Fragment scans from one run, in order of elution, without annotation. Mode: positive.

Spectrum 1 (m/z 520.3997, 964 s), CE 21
**LARGE (> 30 %)** 138.0029 / 242.2959 / 183.0787 / 344.0444 / 302.2298 / 99.9000 / 120.9927

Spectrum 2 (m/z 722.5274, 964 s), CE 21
**LARGE (> 30 %)** 722.5266 / 663.4530 / 607.3901
**MEDIUM (5–30 %)** 551.3275 / 495.2641
**SMALL (≤ 5 %)** 120.8569 / 108.0575

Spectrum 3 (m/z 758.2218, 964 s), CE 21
**LARGE (> 30 %)** 758.2208 / 299.0623
**MEDIUM (5–30 %)** 359.0286 / 355.0691 / 429.0874 / 281.0510 / 341.0179 / 415.0367 / 503.1052 / 149.0449

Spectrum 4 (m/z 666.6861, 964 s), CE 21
**LARGE (> 30 %)** 102.1277
**MEDIUM (5–30 %)** 666.6857 / 565.5656 / 553.3334 / 440.9464 / 542.5710 / 103.9401 / 260.2295 / 225.7752
**SMALL (≤ 5 %)** 420.9252

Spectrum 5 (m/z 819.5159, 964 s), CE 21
**LARGE (> 30 %)** 156.1748 / 587.4152 / 412.2783 / 296.9300 / 403.8161 / 134.0797 / 287.3533

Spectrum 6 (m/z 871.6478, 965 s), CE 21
**LARGE (> 30 %)** 209.2013
**MEDIUM (5–30 %)** 238.2898 / 455.8591 / 178.8759

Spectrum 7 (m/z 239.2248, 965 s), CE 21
**LARGE (> 30 %)** 102.1276
**MEDIUM (5–30 %)** 50.9669 / 193.0894

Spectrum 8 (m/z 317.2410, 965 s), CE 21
**LARGE (> 30 %)** 102.1276
**MEDIUM (5–30 %)** 68.9663

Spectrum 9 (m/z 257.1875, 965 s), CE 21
**LARGE (> 30 %)** 257.1875
**SMALL (≤ 5 %)** 195.0122 / 69.9492 / 251.0138 / 73.0306 / 194.0094 / 157.0547 / 108.9198 / 68.9869 / 196.0056

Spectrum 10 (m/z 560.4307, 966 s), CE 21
**LARGE (> 30 %)** 170.1543 / 158.9639 / 518.4471 / 104.9456 / 121.1591 / 59.9212 / 146.1720

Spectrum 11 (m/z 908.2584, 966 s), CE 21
**LARGE (> 30 %)** 908.2569
**MEDIUM (5–30 %)** 336.8876 / 772.6215 / 565.4217 / 731.0543 / 280.8190

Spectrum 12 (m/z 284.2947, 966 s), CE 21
**LARGE (> 30 %)** 284.2947
**SMALL (≤ 5 %)** 284.0561

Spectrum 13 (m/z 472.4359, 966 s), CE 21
**LARGE (> 30 %)** 102.1279 / 217.9908 / 384.7865
**MEDIUM (5–30 %)** 63.9068

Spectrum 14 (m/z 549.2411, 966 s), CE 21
**LARGE (> 30 %)** 413.2655 / 327.0412 / 67.9916 / 428.7181 / 130.9237 / 241.9661 / 91.9965 / 119.9190

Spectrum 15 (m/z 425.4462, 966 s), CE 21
**LARGE (> 30 %)** 202.0886 / 353.2130 / 132.1484 / 55.9207 / 220.8256

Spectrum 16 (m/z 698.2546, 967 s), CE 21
**LARGE (> 30 %)** 698.2546 / 239.0945 / 221.0855 / 202.0888 / 295.1039
**MEDIUM (5–30 %)** 369.1220 / 149.0449 / 541.3041 / 538.5028 / 558.9081

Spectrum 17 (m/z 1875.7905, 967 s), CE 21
**LARGE (> 30 %)** 1196.5099 / 767.7479 / 528.9495 / 1412.7023 / 1549.7235 / 297.7516

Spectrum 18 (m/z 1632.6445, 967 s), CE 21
**LARGE (> 30 %)** 648.8618 / 227.9518

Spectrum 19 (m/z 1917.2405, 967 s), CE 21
**LARGE (> 30 %)** 349.5714 / 578.4701 / 727.0243 / 200.6120 / 684.4991 / 169.9461 / 771.1776 / 161.4653 / 481.0292 / 451.2262

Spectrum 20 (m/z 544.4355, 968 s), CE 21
**LARGE (> 30 %)** 227.0841 / 77.9803 / 102.1273 / 234.9561 / 504.7175 / 253.2243 / 246.7789 / 168.0759

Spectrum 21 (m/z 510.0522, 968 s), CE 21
**LARGE (> 30 %)** 255.1914 / 131.0030 / 169.8271 / 145.1035 / 72.9402 / 118.0907

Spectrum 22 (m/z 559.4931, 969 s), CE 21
**LARGE (> 30 %)** 517.4476 / 100.1047 / 495.8051 / 217.8096 / 202.2447

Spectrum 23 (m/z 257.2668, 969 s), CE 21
**LARGE (> 30 %)** 257.2670
**SMALL (≤ 5 %)** 195.0128 / 196.0047 / 64.0020 / 191.0107 / 188.8124 / 191.1710

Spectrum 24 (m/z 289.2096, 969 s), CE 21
**LARGE (> 30 %)** 88.1121
**MEDIUM (5–30 %)** 181.0947 / 172.8859 / 97.9845 / 54.0406

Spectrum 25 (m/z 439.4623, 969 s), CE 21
**LARGE (> 30 %)** 102.1276 / 429.8039 / 133.0219 / 58.0242 / 402.6728 / 179.1731 / 399.1167

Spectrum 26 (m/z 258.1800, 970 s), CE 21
**LARGE (> 30 %)** 258.1787
**MEDIUM (5–30 %)** 196.0051
**SMALL (≤ 5 %)** 72.9378 / 194.7672 / 231.9143 / 95.1033 / 51.9303

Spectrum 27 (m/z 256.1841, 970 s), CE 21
**LARGE (> 30 %)** 256.1840
**SMALL (≤ 5 %)** 194.0091 / 125.1072 / 157.0793

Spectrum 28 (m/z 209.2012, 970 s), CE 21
**LARGE (> 30 %)** 209.2010
**SMALL (≤ 5 %)** 149.0232 / 167.0345

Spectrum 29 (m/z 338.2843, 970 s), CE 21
**LARGE (> 30 %)** 338.2860 / 256.2635
**MEDIUM (5–30 %)** 321.3154 / 303.3040 / 135.1168

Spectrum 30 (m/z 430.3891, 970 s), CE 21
**LARGE (> 30 %)** 158.9641
**MEDIUM (5–30 %)** 60.0809 / 64.9776 / 430.3891 / 420.6821 / 56.0654 / 410.4261 / 89.9473 / 361.0273

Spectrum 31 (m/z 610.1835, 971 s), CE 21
**LARGE (> 30 %)** 355.0696 / 610.1845
**MEDIUM (5–30 %)** 537.5370 / 299.0620 / 74.0965 / 282.2766 / 279.2101 / 520.1882 / 266.9073 / 117.8833

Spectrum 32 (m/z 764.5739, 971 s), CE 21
**LARGE (> 30 %)** 102.1276 / 764.5737

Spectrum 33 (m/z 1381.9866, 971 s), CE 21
**LARGE (> 30 %)** 1001.8712 / 1267.0826 / 149.0023 / 527.9551 / 1114.7115 / 526.5195 / 160.0431 / 555.4970 / 196.8947

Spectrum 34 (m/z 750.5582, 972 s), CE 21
**LARGE (> 30 %)** 88.1120 / 750.5583

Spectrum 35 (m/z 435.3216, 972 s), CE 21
**LARGE (> 30 %)** 435.3269
**MEDIUM (5–30 %)** 323.0924 / 61.9650 / 51.9498 / 352.8085 / 107.0903 / 333.9255 / 153.9217

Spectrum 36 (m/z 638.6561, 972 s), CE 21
**LARGE (> 30 %)** 102.1276
**MEDIUM (5–30 %)** 514.4780 / 427.9572 / 405.7477 / 479.2679 / 363.1292

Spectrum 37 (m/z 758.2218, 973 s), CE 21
**LARGE (> 30 %)** 758.2217
**MEDIUM (5–30 %)** 299.0617 / 355.0696 / 415.0366 / 429.0889 / 281.0515 / 359.0286 / 503.1070 / 149.0446 / 341.0180

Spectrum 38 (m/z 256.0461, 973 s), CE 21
**LARGE (> 30 %)** 256.0459 / 194.0092
**MEDIUM (5–30 %)** 125.1073

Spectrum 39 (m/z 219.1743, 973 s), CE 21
**LARGE (> 30 %)** 219.1742
**SMALL (≤ 5 %)** 79.0777 / 202.2428 / 89.8619

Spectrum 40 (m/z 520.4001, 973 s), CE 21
**LARGE (> 30 %)** 102.1275 / 251.1805 / 73.0849 / 65.0219 / 493.1751 / 248.1936 / 78.9703

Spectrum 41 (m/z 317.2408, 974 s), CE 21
**LARGE (> 30 %)** 102.1276
**MEDIUM (5–30 %)** 80.7373 / 159.5623 / 81.7102 / 167.9623 / 95.1682 / 76.3502 / 55.6328

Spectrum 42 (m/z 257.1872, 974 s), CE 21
**LARGE (> 30 %)** 257.1875
**SMALL (≤ 5 %)** 195.0124 / 88.0755 / 227.8689 / 158.8139 / 176.8650

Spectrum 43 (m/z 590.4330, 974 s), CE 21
**LARGE (> 30 %)** 102.1277 / 590.4312
**MEDIUM (5–30 %)** 352.8326 / 76.9142 / 587.8335 / 468.3079 / 288.9269 / 334.3814

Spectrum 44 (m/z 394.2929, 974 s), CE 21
**LARGE (> 30 %)** 209.1173 / 149.0232 / 150.0268 / 335.8269 / 101.8958 / 74.8744 / 224.0403 / 83.9992 / 104.0198 / 191.9650

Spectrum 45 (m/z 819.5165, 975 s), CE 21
**LARGE (> 30 %)** 156.1747 / 166.7819 / 179.4723 / 152.3392 / 98.5251 / 161.3909 / 220.0474

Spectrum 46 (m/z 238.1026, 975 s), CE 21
**LARGE (> 30 %)** 102.1278 / 132.0890 / 131.0855 / 50.9102 / 110.8980 / 60.0819

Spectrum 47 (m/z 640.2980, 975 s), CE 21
**LARGE (> 30 %)** 102.1277
**MEDIUM (5–30 %)** 356.8993 / 538.4709 / 189.1209 / 303.1384 / 352.0562 / 114.0107 / 69.0374 / 202.1184

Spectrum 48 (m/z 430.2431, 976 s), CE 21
**LARGE (> 30 %)** 158.9640 / 430.2426
**MEDIUM (5–30 %)** 60.0807 / 64.9773 / 52.9724 / 206.0634 / 220.2372 / 59.0059

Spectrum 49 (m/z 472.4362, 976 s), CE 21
**LARGE (> 30 %)** 102.1276 / 293.6870 / 55.8922 / 408.8898 / 107.9106 / 399.8414 / 188.0611 / 51.9130 / 188.8312 / 320.0841

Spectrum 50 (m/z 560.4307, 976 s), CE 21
**LARGE (> 30 %)** 170.1539 / 158.9639 / 224.9769 / 102.8738 / 110.1101 / 322.7552

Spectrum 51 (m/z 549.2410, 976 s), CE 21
**LARGE (> 30 %)** 102.1280 / 186.8189 / 498.0523 / 383.1759 / 99.8863 / 65.0777 / 325.8472 / 73.8816

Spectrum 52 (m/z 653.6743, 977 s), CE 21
**LARGE (> 30 %)** 88.1120
**MEDIUM (5–30 %)** 653.6703 / 89.1155 / 196.9881 / 394.6588 / 103.1312 / 364.1819

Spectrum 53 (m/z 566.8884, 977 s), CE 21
**LARGE (> 30 %)** 300.3090 / 311.3138 / 158.9639 / 310.3093 / 282.2987 / 309.3275 / 299.3065 / 328.3401 / 430.9144 / 283.2832

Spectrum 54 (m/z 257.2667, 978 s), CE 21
**LARGE (> 30 %)** 257.2667
**SMALL (≤ 5 %)** 195.0128 / 196.0053 / 154.0757 / 194.0103 / 60.0408 / 125.1068

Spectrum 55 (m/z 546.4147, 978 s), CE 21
**LARGE (> 30 %)** 156.1383 / 102.1278 / 229.0805 / 336.9912 / 154.9527 / 434.9727 / 411.5036 / 533.7180

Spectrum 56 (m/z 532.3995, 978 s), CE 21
**LARGE (> 30 %)** 142.1226
**MEDIUM (5–30 %)** 490.8365 / 89.9670 / 339.8835 / 412.8316 / 87.8743 / 81.9631

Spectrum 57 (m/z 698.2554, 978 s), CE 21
**LARGE (> 30 %)** 698.2534 / 221.0848 / 295.1034 / 369.1213
**MEDIUM (5–30 %)** 225.0432 / 239.0947 / 102.1279 / 406.4947 / 201.0704 / 559.1782

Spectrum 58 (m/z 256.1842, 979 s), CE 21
**LARGE (> 30 %)** 256.1840
**SMALL (≤ 5 %)** 194.0093 / 125.1073

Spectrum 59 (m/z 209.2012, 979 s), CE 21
**LARGE (> 30 %)** 209.2010
**SMALL (≤ 5 %)** 149.0233 / 167.0337

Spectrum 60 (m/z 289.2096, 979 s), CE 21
**LARGE (> 30 %)** 88.1121
**MEDIUM (5–30 %)** 145.1096 / 247.1456

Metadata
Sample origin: Homo sapiens; human cytomegalovirus
Instrument: Thermo Orbitrap Exploris 240
Method: positive mode, reversed phase C18
Time: 72 hours post infection
Strain: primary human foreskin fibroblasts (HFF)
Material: cultured primary fibroblast cells
Treatment: HCMV infection with vehicle (water)
This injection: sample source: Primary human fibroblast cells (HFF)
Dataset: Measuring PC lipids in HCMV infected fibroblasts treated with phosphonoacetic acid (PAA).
